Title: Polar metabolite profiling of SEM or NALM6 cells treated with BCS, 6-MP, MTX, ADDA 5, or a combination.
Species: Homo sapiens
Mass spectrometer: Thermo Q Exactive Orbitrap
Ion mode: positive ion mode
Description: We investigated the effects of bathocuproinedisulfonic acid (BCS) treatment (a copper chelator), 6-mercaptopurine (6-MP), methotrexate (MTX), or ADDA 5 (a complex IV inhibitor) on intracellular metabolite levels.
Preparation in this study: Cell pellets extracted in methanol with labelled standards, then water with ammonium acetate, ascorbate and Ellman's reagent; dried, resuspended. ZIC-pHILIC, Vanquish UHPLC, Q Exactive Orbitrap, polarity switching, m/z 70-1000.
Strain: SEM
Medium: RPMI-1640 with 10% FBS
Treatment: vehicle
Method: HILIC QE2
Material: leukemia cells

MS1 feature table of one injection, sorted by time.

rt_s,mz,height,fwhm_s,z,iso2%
251,90.055,3.4e5,32,-,-
251,85.079,2.6e5,12,-,-
251,163.133,1.6e5,48,-,-
251,98.097,1.5e5,39,-,-
251,108.064,1.5e5,16,-,-
251,163.112,1.2e5,29,-,-
251,145.097,1.2e5,17,-,-
252,130.050,1.0e6,19,-,-
252,257.058,1.9e5,31,-,-
252,187.071,1.6e5,26,-,-
252,266.059,1.4e5,26,-,-
252,300.064,1.3e5,10,-,-
254,172.141,1.4e5,49,-,-
254,353.116,1.3e5,15,-,-
255,303.070,2.6e5,16,-,-
257,124.064,3.9e5,12,-,-
257,842.950,2.9e5,12,-,-
257,89.997,2.0e5,20,-,-
257,218.139,2.0e5,38,-,-
257,460.203,1.9e5,13,-,-
257,130.159,1.4e5,13,-,-
258,220.118,1.2e6,86,1,-
258,74.060,1.0e6,16,-,-
258,130.098,9.3e5,20,-,-
258,167.129,8.0e5,31,-,-
258,194.140,7.2e5,9,-,-
258,96.068,6.2e5,31,-,-
258,157.097,5.4e5,32,-,-
258,180.124,4.4e5,9,-,-
258,108.056,4.1e5,9,-,-
258,210.135,2.9e5,15,-,-
258,113.090,2.6e5,31,-,-
258,94.052,2.0e5,67,-,-
258,70.065,2.0e5,26,-,-
258,216.124,1.8e5,19,-,-
258,137.059,1.7e5,12,-,-
258,166.117,1.5e5,29,-,-
260,418.960,1.7e6,19,-,-
260,151.086,9.1e5,19,-,-
260,150.086,4.6e5,29,-,-
260,449.968,3.5e5,19,-,-
260,199.071,3.1e5,13,-,-
260,285.053,2.6e5,16,-,-
260,268.092,2.0e5,28,-,-
260,373.123,1.8e5,31,-,-
260,95.024,1.6e5,35,-,-
260,169.061,1.5e5,36,-,-
260,108.044,1.3e5,9,-,-
260,193.072,1.2e5,33,-,-
261,173.082,1.3e5,33,-,-
261,191.164,1.2e5,14,-,-
263,159.067,1.5e5,6,-,-
264,73.076,7.4e5,9,-,-
264,104.071,3.4e5,7,-,-
264,217.082,3.1e5,20,-,-
264,145.097,1.8e5,9,-,-
264,146.092,1.6e5,26,-,-
267,101.107,2.0e5,10,-,-
267,252.098,1.6e5,19,-,-
267,198.087,1.5e5,10,-,-
267,194.092,1.4e5,25,-,-
267,227.114,1.3e5,20,-,-
268,286.091,2.7e5,20,-,-
268,327.118,2.5e5,19,-,-
268,127.039,2.5e5,30,-,-
268,377.165,2.3e5,49,-,-
268,412.936,1.8e5,16,-,-
268,380.167,1.7e5,22,-,-
268,72.044,1.7e5,9,-,-
268,271.092,1.4e5,6,-,-
268,238.130,1.4e5,29,-,-
268,211.071,1.2e5,7,-,-
270,204.087,8.6e5,30,-,-
270,259.092,5.0e5,15,-,-
270,244.081,1.7e5,41,-,-
270,110.060,1.5e5,67,-,-
271,124.082,1.7e6,33,-,-
271,76.039,1.3e6,13,-,-
271,156.065,5.0e5,30,-,-
271,841.947,4.9e5,12,-,-
271,761.585,3.9e5,13,1,-
271,89.997,3.4e5,15,-,-
271,152.016,3.3e5,54,-,-
271,241.081,2.6e5,33,-,-
271,109.063,2.4e5,15,-,-
271,154.080,1.6e5,67,-,-
271,281.099,1.6e5,9,-,-
271,203.112,1.5e5,134,-,-
271,128.034,1.5e5,23,-,-
271,746.603,1.4e5,13,-,-
273,115.050,1.3e6,10,-,-
273,126.093,5.0e5,62,-,-
273,280.136,3.7e5,16,-,-
273,362.080,3.3e5,13,-,-
273,124.125,2.5e5,7,-,-
273,241.154,2.1e5,22,-,-
273,460.203,1.7e5,17,-,-
273,399.249,1.4e5,13,-,-
273,221.121,1.2e5,9,-,-
274,107.060,1.4e6,20,-,-
276,99.068,5.2e5,15,-,-
276,149.095,3.9e5,32,-,-
276,124.102,2.1e5,35,-,-
276,193.043,1.5e5,12,-,-
277,82.053,1.5e6,36,-,-
277,124.123,5.1e5,15,-,-
277,291.060,1.2e5,9,-,-
278,137.090,1.2e5,64,-,-
280,791.966,1.1e6,7,-,-
280,230.113,3.4e5,23,-,-
280,793.963,2.4e5,36,-,-
280,166.061,1.4e5,39,-,-
280,163.050,1.3e5,12,-,-
280,220.082,1.3e5,16,-,-
281,99.079,1.6e6,9,-,-
281,72.068,6.8e5,19,-,-
281,99.068,4.6e5,6,-,-
281,278.086,3.6e5,19,-,-
281,226.017,1.6e5,13,-,-
281,212.103,1.4e5,51,-,-
281,576.004,1.3e5,19,-,-
281,200.184,1.2e5,19,-,-
283,158.045,2.6e5,12,-,-
283,223.119,1.6e5,13,-,-
283,151.061,1.5e5,58,-,-
283,232.119,1.5e5,55,-,-
283,82.065,1.5e5,20,-,-
284,192.087,7.9e5,25,-,-
286,124.051,9.9e5,15,-,-
286,180.065,3.8e5,25,-,-
286,205.108,2.0e5,74,-,-
286,207.088,2.0e5,7,-,-
286,145.097,1.9e5,16,-,-
286,171.124,1.9e5,10,-,-
286,212.114,1.7e5,15,-,-
286,141.102,1.4e5,9,-,-
286,180.113,1.3e5,28,-,-
286,150.128,1.3e5,7,-,-
286,235.130,1.3e5,17,-,-
286,238.082,1.3e5,28,-,-
286,116.071,1.3e5,41,-,-
286,127.061,1.2e5,33,-,-
287,162.085,1.3e5,29,-,-
289,73.076,1.1e6,7,-,-
289,74.096,3.9e5,16,-,-
289,135.079,2.4e5,65,-,-
289,176.106,2.0e5,44,-,-
289,101.107,1.9e5,17,-,-
289,494.043,1.7e5,17,-,-
289,98.060,1.4e5,49,-,-
289,203.103,1.3e5,57,-,-
290,120.066,1.2e6,12,-,-
290,221.121,1.5e5,22,-,-
290,162.090,1.4e5,97,-,-
292,152.034,2.0e5,163,-,-
293,158.092,5.1e5,7,-,-
293,178.097,1.9e5,32,-,-
293,434.934,1.8e5,13,-,-
293,196.108,1.7e5,22,-,-
293,70.065,1.6e5,22,-,-
293,346.978,1.4e5,10,-,-
294,814.932,1.3e6,9,1,-
294,128.101,1.1e6,13,-,-
294,309.064,7.6e5,20,-,-
294,99.068,5.1e5,26,-,-
294,165.066,3.4e5,51,-,-
294,89.997,3.2e5,16,-,-
294,118.065,3.0e5,13,-,-
294,544.033,2.6e5,29,-,-
294,180.077,1.7e5,60,-,-
294,152.108,1.5e5,13,-,-
294,207.088,1.5e5,26,-,-
294,239.139,1.2e5,19,-,-
296,231.097,1.0e6,35,-,-
296,287.087,9.2e5,28,1,-
296,126.101,8.8e5,14,-,-
296,111.081,6.3e5,13,-,-
296,184.060,4.1e5,25,-,-
296,187.180,2.8e5,13,-,-
296,166.050,2.6e5,36,-,-
296,126.087,2.2e5,39,-,-
296,122.060,2.0e5,25,-,-
296,244.081,1.7e5,12,-,-
296,111.075,1.5e5,38,-,-
296,373.124,1.5e5,16,-,-
296,216.124,1.2e5,42,-,-
296,789.617,1.2e5,15,-,-
297,172.106,8.5e5,19,-,-
297,167.090,2.9e5,23,-,-
299,414.028,3.1e5,23,-,-
299,86.073,2.2e5,22,-,-
299,307.049,1.4e5,61,-,-
300,103.087,1.2e6,22,-,-
300,158.092,4.8e5,12,-,-
300,183.076,4.6e5,26,-,-
300,98.079,1.5e5,22,-,-
300,223.017,1.5e5,46,-,-
300,519.046,1.4e5,23,-,-
302,120.066,1.3e6,10,-,-
302,175.110,7.1e5,19,-,-
302,216.087,2.0e5,39,-,-
302,135.081,1.8e5,68,-,-
302,353.116,1.3e5,16,-,-
302,151.061,1.3e5,19,-,-
302,273.119,1.3e5,19,-,-
302,244.190,1.3e5,10,-,-
303,173.038,1.6e5,15,-,-
303,187.071,1.5e5,23,-,-
305,452.021,1.6e6,17,1,-
305,791.966,1.3e6,9,1,-
305,479.032,8.4e5,19,-,-
305,157.061,7.8e5,44,-,-
305,518.043,7.5e5,17,-,-
305,520.059,2.9e5,26,-,-
305,362.973,2.8e5,51,-,-
305,493.048,2.4e5,49,-,-
305,495.027,2.1e5,19,-,-
305,401.984,1.9e5,7,-,-
305,494.043,1.9e5,39,-,-
305,477.016,1.7e5,67,-,-
305,145.097,1.3e5,38,-,-
306,98.075,3.4e5,28,-,-
306,294.054,3.2e5,54,-,-
306,266.023,1.6e5,62,-,-
306,200.001,1.4e5,44,-,-
306,186.087,1.3e5,15,-,-
308,241.064,7.3e5,9,-,-
308,225.069,5.5e5,15,-,-
308,295.049,2.0e5,25,-,-
308,163.050,1.5e5,80,-,-
308,211.119,1.4e5,20,-,-
309,346.978,1.3e5,13,-,-
310,195.135,2.3e5,54,-,-
312,76.039,1.7e6,6,-,-
312,119.081,1.5e6,6,-,-
312,124.083,1.4e6,36,-,-
312,115.050,1.3e6,6,-,-
312,87.055,1.1e6,6,-,-
312,100.087,9.5e5,7,-,-
312,138.055,9.5e5,25,-,-
312,202.071,9.2e5,20,-,-
312,115.087,8.9e5,7,-,-
312,124.050,8.6e5,13,-,-
312,109.076,6.9e5,13,-,-
312,99.092,6.7e5,7,-,-
312,158.092,5.8e5,7,-,-
312,75.055,4.4e5,7,-,-
312,114.102,4.1e5,7,-,-
312,144.077,4.0e5,7,-,-
312,132.102,3.7e5,12,-,-
312,438.059,3.1e5,35,-,-
312,243.061,3.0e5,30,-,-
312,124.064,2.2e5,13,-,-
312,141.113,1.9e5,17,-,-
312,88.021,1.8e5,44,-,-
312,169.069,1.7e5,25,-,-
312,71.060,1.6e5,9,-,-
312,72.044,1.5e5,25,-,-
312,82.065,1.5e5,16,-,-
312,169.145,1.4e5,39,-,-
312,171.124,1.4e5,17,-,-
313,99.079,1.5e6,7,-,-
313,418.960,1.4e6,26,-,-
313,124.083,1.4e6,16,-,-
313,155.081,1.1e6,15,-,-
313,204.087,6.5e5,33,-,-
313,413.982,6.5e5,9,-,-
313,413.977,6.1e5,7,-,-
313,99.068,4.2e5,6,-,-
313,184.006,4.0e5,23,-,-
313,124.124,3.4e5,20,-,-
313,815.935,3.1e5,7,-,-
313,378.075,1.4e5,9,-,-
313,382.999,1.4e5,26,-,-
313,234.087,1.3e5,49,-,-
315,124.051,8.3e5,17,-,-
315,98.075,3.2e5,13,-,-
316,88.076,1.4e6,19,-,-
318,239.066,1.6e6,7,1,-
318,300.064,3.2e5,36,-,-
318,298.049,2.5e5,55,-,-
318,293.069,2.3e5,15,-,-
318,270.090,1.7e5,42,-,-
318,193.043,1.3e5,16,-,-
318,179.027,1.2e5,19,-,-
321,73.076,7.4e5,9,-,-
321,104.071,4.6e5,33,-,-
322,133.105,5.8e5,15,-,-
322,211.053,5.5e5,19,-,-
322,156.011,3.0e5,4,-,-
322,401.984,2.3e5,23,-,-
322,793.963,2.0e5,23,-,-
322,270.054,1.9e5,52,-,-
322,267.043,1.6e5,9,-,-
322,483.044,1.6e5,28,-,-
322,636.999,1.6e5,13,-,-
322,209.038,1.5e5,32,-,-
322,280.038,1.4e5,29,-,-
324,99.079,1.5e6,6,-,-
324,124.050,6.7e5,6,-,-
324,413.968,2.3e5,16,-,-
324,154.080,1.2e5,15,-,-
325,124.083,1.1e6,13,-,-
325,162.085,1.3e5,17,-,-
325,197.123,1.3e5,54,-,-
326,92.110,1.6e6,13,-,-
326,518.043,9.8e5,6,-,-
326,422.010,2.8e5,13,-,-
326,395.994,2.4e5,60,-,-
326,138.116,2.3e5,10,-,-
326,495.027,1.9e5,29,-,-
328,119.082,1.6e6,13,-,-
328,86.079,1.1e6,17,-,-
328,380.963,2.9e5,58,-,-
328,188.055,2.3e5,20,-,-
328,143.101,1.8e5,13,-,-
328,105.045,1.6e5,13,-,-
328,70.065,1.4e5,13,-,-
329,99.079,1.6e6,13,-,-
329,111.066,1.6e6,13,-,-
329,115.050,8.8e5,15,-,-
329,99.068,5.0e5,12,-,-
329,96.068,4.0e5,15,-,-
329,80.049,1.9e5,35,-,-
329,71.060,1.5e5,50,-,-
329,209.092,1.5e5,12,-,-
331,107.060,1.2e6,7,-,-
331,211.071,2.9e5,25,-,-
331,130.159,2.2e5,19,-,-
331,90.055,1.5e5,16,-,-
331,238.082,1.2e5,25,-,-
334,124.124,5.2e5,6,-,-
334,162.090,1.8e5,19,-,-
335,195.076,1.6e6,20,-,-
335,209.056,5.6e5,29,-,-
335,243.043,3.2e5,10,-,-
335,321.064,2.9e5,12,-,-
335,212.038,2.8e5,12,-,-
335,280.075,1.9e5,45,-,-
335,296.069,1.7e5,28,-,-
335,349.978,1.6e5,9,-,-
335,408.031,1.5e5,9,-,-
335,193.061,1.4e5,58,-,-
335,256.039,1.4e5,28,-,-
335,307.085,1.2e5,16,-,-
335,228.052,1.2e5,17,-,-
337,125.093,1.6e5,15,-,-
338,204.123,7.0e5,19,-,-
338,266.059,3.8e5,10,-,-
338,463.037,2.7e5,13,-,-
338,252.098,1.8e5,19,-,-
338,250.064,1.6e5,12,-,-
338,124.022,1.6e5,33,-,-
340,316.041,1.6e6,10,1,-
340,227.048,1.1e6,10,-,-
340,179.082,8.9e5,32,-,-
340,287.015,7.0e5,10,-,-
340,282.054,6.4e5,19,-,-
340,424.026,6.1e5,9,-,-
340,181.991,4.4e5,12,-,-
340,455.032,3.9e5,13,-,-
340,437.021,3.3e5,13,-,-
340,268.075,2.8e5,13,-,-
340,286.065,2.7e5,31,-,-
340,225.033,2.7e5,19,-,-
340,226.017,2.6e5,31,-,-
340,453.025,2.6e5,12,-,-
340,377.984,2.4e5,31,-,-
340,297.065,2.2e5,15,-,-
340,380.984,2.2e5,64,-,-
340,323.080,2.0e5,19,-,-
340,395.971,2.0e5,7,-,-
340,196.043,1.9e5,10,-,-
340,480.036,1.8e5,28,-,-
340,519.046,1.7e5,15,-,-
340,174.090,1.5e5,17,-,-
340,239.048,1.3e5,28,-,-
340,149.064,1.3e5,10,-,-
341,165.996,2.0e5,25,-,-
341,612.999,1.6e5,31,-,-
342,92.110,1.4e6,13,-,-
342,102.066,8.3e5,9,-,-
342,127.087,6.5e5,6,-,-
342,117.066,6.1e5,13,-,-
342,74.096,5.8e5,6,-,-
342,100.051,5.4e5,9,-,-
342,130.098,5.1e5,19,-,-
342,89.071,4.9e5,9,-,-
342,170.092,4.7e5,10,-,-
342,184.108,3.2e5,15,-,-
342,144.113,2.2e5,19,-,-
342,169.072,2.0e5,9,-,-
342,146.092,1.9e5,13,-,-
342,180.088,1.7e5,16,-,-
342,207.124,1.6e5,10,-,-
344,74.060,7.6e5,19,-,-
347,139.074,1.1e6,12,-,-
347,107.060,9.7e5,9,-,-
347,99.068,4.1e5,17,-,-
347,176.106,1.8e5,29,-,-
